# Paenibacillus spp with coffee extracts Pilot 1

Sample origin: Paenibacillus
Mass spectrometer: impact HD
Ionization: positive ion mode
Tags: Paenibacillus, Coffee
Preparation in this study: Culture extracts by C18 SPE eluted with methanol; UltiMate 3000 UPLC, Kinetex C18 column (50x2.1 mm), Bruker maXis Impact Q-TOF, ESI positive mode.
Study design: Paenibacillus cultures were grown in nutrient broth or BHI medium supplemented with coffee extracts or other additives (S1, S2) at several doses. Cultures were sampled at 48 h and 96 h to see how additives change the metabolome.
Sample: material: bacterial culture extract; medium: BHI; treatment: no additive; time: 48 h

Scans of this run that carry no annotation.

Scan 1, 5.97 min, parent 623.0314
[287.933,52] [289.929,73] [290.913,58]
[331.943,115] [351.949,96] [353.945,51]
[393.962,237] [413.968,132] [415.965,154]
[455.982,190] [457.978,60] [475.988,265]
[477.985,377] [478.987,58] [540.003,999]
[541.006,100] [558.015,308] [623.030,859]

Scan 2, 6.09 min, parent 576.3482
[110.039,504] [116.041,61] [138.037,156]
[178.109,259] [183.125,950] [184.128,76]
[206.109,71] [211.124,716] [223.136,865]
[224.139,227] [228.959,76] [229.136,127]
[251.134,999] [252.136,174] [326.197,230]
[327.203,94] [461.276,79] [573.532,81]

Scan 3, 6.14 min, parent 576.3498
[70.026,116] [104.958,105] [110.039,474]
[116.039,64] [178.111,184] [179.114,59]
[183.126,596] [184.865,60] [211.123,566]
[223.135,999] [224.135,64] [229.136,76]
[251.134,484] [301.194,76] [326.193,224]
[461.286,68] [519.262,61] [573.530,61]

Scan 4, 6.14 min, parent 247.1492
[83.024,70] [107.028,98] [120.049,87]
[124.056,999] [125.058,79] [148.060,101]
[154.048,102] [165.088,55] [172.089,49]

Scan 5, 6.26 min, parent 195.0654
[69.005,40] [83.024,79] [98.027,31]
[109.007,71] [110.038,298] [123.013,152]
[138.038,999] [139.042,39] [154.045,35]
[195.066,178]

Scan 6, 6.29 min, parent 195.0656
[83.023,73] [109.008,33] [110.038,319]
[123.013,178] [138.037,999] [139.040,50]
[154.046,33] [195.065,219]

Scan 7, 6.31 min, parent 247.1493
[107.029,63] [120.050,99] [124.057,999]
[125.059,75] [148.062,269] [149.062,42]
[154.051,57] [165.087,122]

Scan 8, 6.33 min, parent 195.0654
[70.025,32] [83.022,66] [98.024,34]
[110.039,194] [123.011,140] [138.037,999]
[139.041,39] [154.046,32] [195.066,238]

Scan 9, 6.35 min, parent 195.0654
[69.005,38] [70.026,35] [83.023,63]
[98.026,50] [109.007,41] [110.038,250]
[123.012,185] [138.037,999] [139.041,51]
[154.048,62] [195.065,288]

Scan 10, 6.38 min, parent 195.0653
[69.005,35] [83.022,54] [98.024,31]
[110.039,238] [123.012,144] [138.038,999]
[139.040,47] [195.065,207]

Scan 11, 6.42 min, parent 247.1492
[70.025,38] [83.024,65] [107.027,92]
[120.050,43] [124.056,999] [125.059,97]
[148.059,229] [149.062,45] [165.088,116]
[189.087,63]

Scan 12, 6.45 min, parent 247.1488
[83.024,53] [107.027,122] [120.051,91]
[124.056,999] [125.060,92] [148.060,149]
[165.089,51]

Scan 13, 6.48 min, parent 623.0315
[125.961,61] [269.921,60] [289.928,121]
[290.913,57] [331.941,124] [333.937,62]
[351.950,119] [393.961,257] [413.970,184]
[415.967,145] [455.981,231] [457.977,59]
[475.989,213] [477.984,406] [540.004,999]
[541.006,115] [558.015,317] [623.031,706]

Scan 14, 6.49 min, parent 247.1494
[83.024,102] [84.046,39] [86.061,39]
[107.027,83] [120.049,60] [124.056,999]
[148.058,250] [155.052,43] [165.087,88]

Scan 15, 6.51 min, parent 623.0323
[269.920,54] [289.928,79] [329.945,62]
[331.943,162] [333.941,51] [351.947,97]
[353.944,67] [373.956,60] [393.963,243]
[413.970,165] [415.964,189] [455.978,193]
[475.988,214] [477.985,389] [540.004,999]
[541.007,111] [558.014,336] [623.031,823]

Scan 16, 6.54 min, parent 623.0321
[287.933,53] [289.928,96] [331.943,83]
[351.949,96] [353.943,54] [354.930,43]
[393.962,229] [411.972,48] [413.968,147]
[415.964,122] [455.982,200] [457.978,88]
[475.990,241] [477.984,457] [540.003,999]
[541.005,95] [558.014,316] [623.030,774]

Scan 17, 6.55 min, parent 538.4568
[184.866,91] [256.244,188] [257.250,94]
[268.283,168] [280.285,470] [281.286,158]
[282.265,190] [311.282,126] [329.232,66]
[336.351,878] [337.359,270] [379.355,135]
[393.375,214] [394.381,66] [421.373,81]
[425.366,999] [426.371,352] [538.450,95]

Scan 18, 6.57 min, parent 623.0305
[125.961,59] [289.929,59] [291.925,54]
[311.934,58] [331.942,161] [351.948,90]
[373.954,55] [393.962,246] [413.967,160]
[415.965,122] [455.983,236] [457.977,53]
[475.988,267] [477.985,440] [540.003,999]
[541.007,90] [558.014,340] [623.032,805]

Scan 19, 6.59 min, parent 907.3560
[515.191,8] [907.356,999]

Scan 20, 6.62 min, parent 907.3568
[515.194,10] [907.357,999]

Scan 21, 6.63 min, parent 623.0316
[287.933,61] [289.928,62] [290.914,53]
[331.939,119] [351.950,105] [393.962,183]
[413.971,150] [415.965,147] [455.983,191]
[475.989,226] [477.985,423] [540.003,999]
[541.007,100] [558.015,255] [620.410,533]
[620.911,326] [621.414,110] [623.031,761]

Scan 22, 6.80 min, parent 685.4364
[64.940,5] [104.959,6] [184.867,7]
[186.974,5] [243.116,9] [356.207,5]
[421.126,14] [519.256,21] [520.267,5]
[683.444,7] [685.436,999]

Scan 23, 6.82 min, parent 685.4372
[104.959,13] [128.924,6] [172.956,8]
[186.974,7] [214.949,8] [228.965,9]
[230.098,6] [243.115,13] [254.963,6]
[268.979,7] [356.207,8] [363.159,6]
[421.140,12] [519.256,19] [523.466,5]
[553.337,6] [683.360,5] [685.437,999]

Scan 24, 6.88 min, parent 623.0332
[184.865,59] [289.927,92] [291.923,68]
[311.936,82] [331.944,126] [351.951,105]
[353.946,54] [393.962,254] [413.969,202]
[415.967,86] [455.985,182] [457.977,89]
[475.990,318] [477.983,321] [540.003,999]
[541.007,106] [558.014,307] [623.031,877]

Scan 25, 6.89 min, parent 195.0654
[69.005,36] [83.024,98] [98.030,36]
[110.039,206] [123.011,132] [138.037,999]
[139.043,35] [154.047,43] [195.065,255]

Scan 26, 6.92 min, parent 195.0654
[83.025,116] [109.006,66] [110.039,221]
[123.013,176] [138.038,999] [139.043,37]
[195.065,272]

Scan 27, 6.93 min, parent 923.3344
[516.197,15] [531.169,405] [532.172,150]
[533.173,52] [923.334,999]

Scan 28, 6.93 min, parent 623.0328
[186.974,59] [214.947,56] [289.925,73]
[331.943,153] [349.955,57] [351.951,85]
[393.962,224] [395.959,71] [413.974,157]
[415.964,173] [455.982,256] [457.976,62]
[475.987,253] [477.987,333] [540.004,999]
[541.002,96] [558.015,299] [623.035,785]

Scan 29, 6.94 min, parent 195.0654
[69.006,37] [83.024,70] [98.027,53]
[109.008,36] [110.038,280] [123.012,111]
[136.019,30] [138.038,999] [139.043,36]
[154.046,41] [195.065,293]

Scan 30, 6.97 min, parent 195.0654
[83.023,51] [109.007,32] [110.040,229]
[111.023,31] [123.012,156] [138.038,999]
[139.038,35] [195.066,258]

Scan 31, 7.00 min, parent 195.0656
[83.023,92] [98.026,48] [109.005,33]
[110.039,229] [123.012,149] [138.037,999]
[139.044,30] [195.065,294]

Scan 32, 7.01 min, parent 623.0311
[125.960,79] [184.865,90] [289.928,111]
[309.940,70] [331.941,164] [351.949,96]
[393.963,273] [413.967,167] [415.964,215]
[455.981,193] [457.975,93] [475.989,299]
[477.984,425] [478.991,81] [540.004,999]
[541.003,99] [558.016,445] [623.032,807]

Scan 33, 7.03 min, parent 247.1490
[83.024,34] [107.027,58] [124.057,999]
[125.058,53] [148.059,324] [149.063,42]
[165.087,120] [184.866,41]

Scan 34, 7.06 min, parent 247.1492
[83.024,36] [98.024,32] [107.027,138]
[124.056,999] [125.058,65] [148.060,229]
[149.064,33] [165.089,52] [189.089,48]

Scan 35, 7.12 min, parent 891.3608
[172.960,6] [214.948,5] [229.135,8]
[383.220,7] [415.137,42] [416.140,21]
[499.204,12] [627.345,8] [889.621,6]
[891.361,999]

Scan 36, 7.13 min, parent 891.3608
[162.965,6] [383.222,6] [415.135,82]
[416.139,16] [499.202,13] [891.361,999]

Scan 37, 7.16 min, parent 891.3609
[415.137,71] [416.141,12] [499.195,17]
[891.361,999]

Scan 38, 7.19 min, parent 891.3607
[229.137,5] [240.948,7] [383.218,7]
[415.139,47] [416.138,15] [499.198,11]
[891.361,999]

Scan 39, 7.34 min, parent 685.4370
[186.971,6] [519.260,11] [685.437,999]

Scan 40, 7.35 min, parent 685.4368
[104.959,8] [172.955,12] [186.976,6]
[214.948,5] [243.117,7] [519.255,11]
[685.437,999]

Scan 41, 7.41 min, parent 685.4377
[184.867,6] [186.975,6] [214.945,9]
[254.966,6] [519.257,14] [685.438,999]

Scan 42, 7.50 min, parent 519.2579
[90.940,34] [104.958,71] [123.012,20]
[123.087,25] [158.936,17] [162.026,17]
[166.985,21] [172.955,30] [184.865,66]
[186.971,23] [252.856,18] [318.991,19]
[444.380,50] [445.378,31] [446.385,19]
[516.444,22] [517.372,22] [519.258,999]

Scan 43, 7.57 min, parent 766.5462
[101.036,28] [102.094,40] [104.957,18]
[138.026,30] [144.038,15] [168.039,35]
[204.064,18] [226.049,27] [230.920,15]
[284.101,24] [510.311,28] [519.255,34]
[524.317,262] [525.314,62] [685.441,108]
[686.438,56] [699.421,17] [766.547,999]

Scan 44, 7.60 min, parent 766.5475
[102.095,120] [104.959,34] [126.023,30]
[138.028,36] [172.955,32] [176.041,28]
[186.971,26] [228.965,22] [240.949,36]
[254.967,33] [268.986,31] [519.266,39]
[524.318,300] [525.325,104] [538.329,23]
[685.440,203] [686.444,57] [766.549,999]

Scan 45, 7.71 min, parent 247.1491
[83.025,37] [104.993,38] [107.027,114]
[124.056,999] [125.061,71] [148.059,213]
[149.061,40] [165.090,162] [166.985,45]

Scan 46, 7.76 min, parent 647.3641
[64.938,8] [90.941,12] [104.959,23]
[166.985,8] [172.955,19] [176.043,8]
[186.972,26] [214.946,8] [244.110,8]
[254.963,14] [275.118,8] [519.257,10]
[608.421,23] [609.426,11] [644.614,9]
[645.492,14] [645.553,15] [647.364,999]

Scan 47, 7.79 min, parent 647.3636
[104.959,21] [172.954,30] [186.974,16]
[196.005,8] [210.030,8] [214.947,14]
[228.967,12] [244.113,8] [254.967,15]
[268.982,10] [608.417,49] [609.432,19]
[644.534,8] [644.616,11] [645.342,12]
[645.502,14] [645.548,15] [647.364,999]

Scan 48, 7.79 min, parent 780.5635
[116.110,16] [126.026,22] [138.025,39]
[144.039,29] [168.042,35] [186.971,16]
[204.061,16] [214.947,18] [226.057,16]
[240.949,33] [254.968,23] [524.318,152]
[525.316,35] [538.333,122] [539.338,26]
[629.368,30] [647.363,65] [780.563,999]

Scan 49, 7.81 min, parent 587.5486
[104.958,23] [158.939,17] [166.982,13]
[172.954,33] [176.039,11] [176.987,10]
[184.862,13] [186.975,31] [228.966,12]
[286.971,10] [418.240,11] [519.258,314]
[520.262,95] [521.267,14] [584.395,10]
[585.431,18] [585.530,24] [587.547,999]

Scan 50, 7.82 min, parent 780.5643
[116.113,20] [126.027,18] [138.027,28]
[144.037,14] [168.038,23] [172.955,15]
[186.053,15] [186.974,13] [226.051,17]
[228.964,19] [284.099,12] [510.301,13]
[524.318,155] [525.321,42] [538.334,77]
[539.335,36] [647.365,22] [780.563,999]

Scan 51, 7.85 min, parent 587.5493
[104.959,17] [132.955,19] [172.954,17]
[176.042,18] [184.867,19] [186.972,34]
[205.059,14] [418.241,15] [474.305,14]
[475.316,13] [515.464,12] [519.258,330]
[520.260,111] [521.260,33] [585.443,38]
[585.521,30] [587.549,999]

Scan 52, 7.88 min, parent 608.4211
[64.937,13] [90.941,16] [104.960,43]
[123.011,10] [156.959,10] [172.955,31]
[176.039,21] [186.973,32] [214.946,19]
[228.962,13] [240.950,24] [254.966,12]
[304.962,10] [309.124,14] [605.426,20]
[606.401,13] [608.420,999]

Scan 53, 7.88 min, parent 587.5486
[104.958,57] [166.980,17] [172.954,25]
[186.970,24] [317.088,13] [418.231,13]
[474.307,30] [497.274,14] [519.258,407]
[520.264,145] [521.263,36] [530.373,20]
[585.382,13] [585.451,107] [585.531,33]
[587.547,999]

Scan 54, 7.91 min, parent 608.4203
[104.959,37] [134.974,19] [166.981,14]
[172.955,54] [176.044,16] [184.862,25]
[186.973,46] [228.966,21] [237.090,15]
[240.949,20] [254.966,21] [329.232,12]
[404.965,14] [605.323,15] [605.400,14]
[608.419,999]

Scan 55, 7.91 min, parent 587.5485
[90.941,11] [104.960,26] [172.955,28]
[176.040,30] [177.025,11] [184.867,17]
[186.972,24] [252.865,11] [474.314,25]
[519.258,346] [520.262,126] [521.265,20]
[530.374,11] [585.451,87] [585.534,29]
[587.547,999]

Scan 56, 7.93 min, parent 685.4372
[172.957,6] [519.259,11] [685.437,999]

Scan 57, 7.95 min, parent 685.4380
[519.258,6] [685.437,999]

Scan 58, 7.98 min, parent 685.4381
[104.959,6] [519.260,7] [685.438,999]

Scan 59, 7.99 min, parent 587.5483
[90.942,19] [104.959,44] [172.955,27]
[176.040,26] [184.863,18] [186.974,21]
[209.923,14] [214.948,12] [254.969,13]
[519.257,340] [520.261,91] [521.271,15]
[585.450,165] [585.530,42] [587.548,999]

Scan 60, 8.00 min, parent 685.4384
[186.970,6] [519.260,5] [685.438,999]

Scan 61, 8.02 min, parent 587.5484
[90.942,18] [104.959,57] [123.011,14]
[172.953,28] [176.046,18] [178.961,14]
[186.972,15] [205.018,15] [286.979,15]
[298.971,20] [485.354,20] [519.257,366]
[520.260,118] [521.274,28] [584.381,15]
[585.446,132] [585.528,31] [587.549,999]

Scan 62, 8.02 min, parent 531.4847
[90.941,63] [104.957,69] [123.086,52]
[166.982,28] [172.955,57] [175.008,31]
[176.044,64] [184.865,35] [186.971,31]
[228.964,74] [229.136,34] [392.346,60]
[393.347,43] [458.396,141] [459.396,35]
[460.409,33] [529.412,32] [531.484,999]

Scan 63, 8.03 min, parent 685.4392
[172.956,5] [519.257,6] [685.439,999]

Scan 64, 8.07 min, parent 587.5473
[104.961,32] [158.938,23] [162.025,13]
[172.954,38] [176.043,34] [184.867,13]
[186.975,30] [205.020,16] [254.962,26]
[385.184,14] [514.463,14] [519.259,420]
[520.262,145] [521.257,23] [584.379,14]
[585.450,128] [585.527,35] [587.547,999]

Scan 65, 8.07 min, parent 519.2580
[90.941,33] [104.958,54] [123.086,119]
[172.954,39] [176.040,41] [184.865,23]
[185.867,22] [186.972,23] [205.022,23]
[281.115,21] [301.198,26] [378.330,36]
[444.376,73] [446.389,36] [447.393,22]
[517.367,28] [517.466,43] [519.257,999]

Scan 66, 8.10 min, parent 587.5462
[90.942,14] [104.958,66] [123.088,16]
[159.015,15] [172.955,39] [175.010,19]
[186.975,23] [240.949,18] [335.173,14]
[437.185,19] [515.462,16] [519.259,441]
[520.260,125] [529.381,20] [584.375,17]
[585.444,145] [585.524,32] [587.545,999]

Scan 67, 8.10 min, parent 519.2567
[64.937,38] [90.940,24] [104.960,83]
[123.085,123] [166.983,38] [172.952,45]
[175.013,30] [176.039,33] [186.970,38]
[301.158,24] [378.328,25] [444.379,75]
[446.399,32] [517.255,22] [517.290,24]
[517.369,39] [517.471,48] [519.256,999]

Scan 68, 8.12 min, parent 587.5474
[90.940,18] [104.959,59] [166.983,13]
[172.956,43] [176.043,26] [186.970,44]
[196.970,13] [200.932,13] [240.946,18]
[485.368,13] [514.458,13] [519.258,333]
[520.261,100] [521.262,20] [529.385,23]
[585.447,141] [585.531,22] [587.549,999]

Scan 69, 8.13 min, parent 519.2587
[90.941,35] [104.957,75] [123.087,173]
[166.983,34] [176.041,34] [176.989,19]
[184.867,29] [209.927,19] [268.980,18]
[371.144,22] [437.186,35] [444.378,81]
[445.385,20] [446.391,20] [517.346,23]
[517.381,33] [517.469,61] [519.257,999]

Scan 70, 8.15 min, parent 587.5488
[90.940,38] [104.960,59] [118.940,13]
[166.981,13] [172.958,25] [176.041,25]
[186.972,18] [243.922,13] [291.144,15]
[371.150,17] [433.268,14] [519.259,373]
[520.266,98] [521.264,14] [529.385,29]
[585.450,188] [587.550,999]

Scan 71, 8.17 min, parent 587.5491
[104.959,61] [123.088,15] [172.957,27]
[176.043,18] [176.990,17] [184.864,23]
[186.972,45] [214.950,28] [217.059,22]
[254.964,22] [371.158,18] [519.259,399]
[520.267,135] [521.264,19] [529.392,17]
[585.450,158] [585.525,22] [587.549,999]

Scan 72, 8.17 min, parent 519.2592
[90.940,16] [104.958,133] [123.087,125]
[124.088,17] [172.960,21] [175.011,20]
[179.044,18] [181.062,19] [186.974,47]
[217.060,22] [240.950,18] [301.203,19]
[444.377,88] [445.385,35] [446.394,21]
[517.370,37] [517.473,60] [519.259,999]

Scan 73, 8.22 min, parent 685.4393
[685.439,999]

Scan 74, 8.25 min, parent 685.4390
[685.439,999]
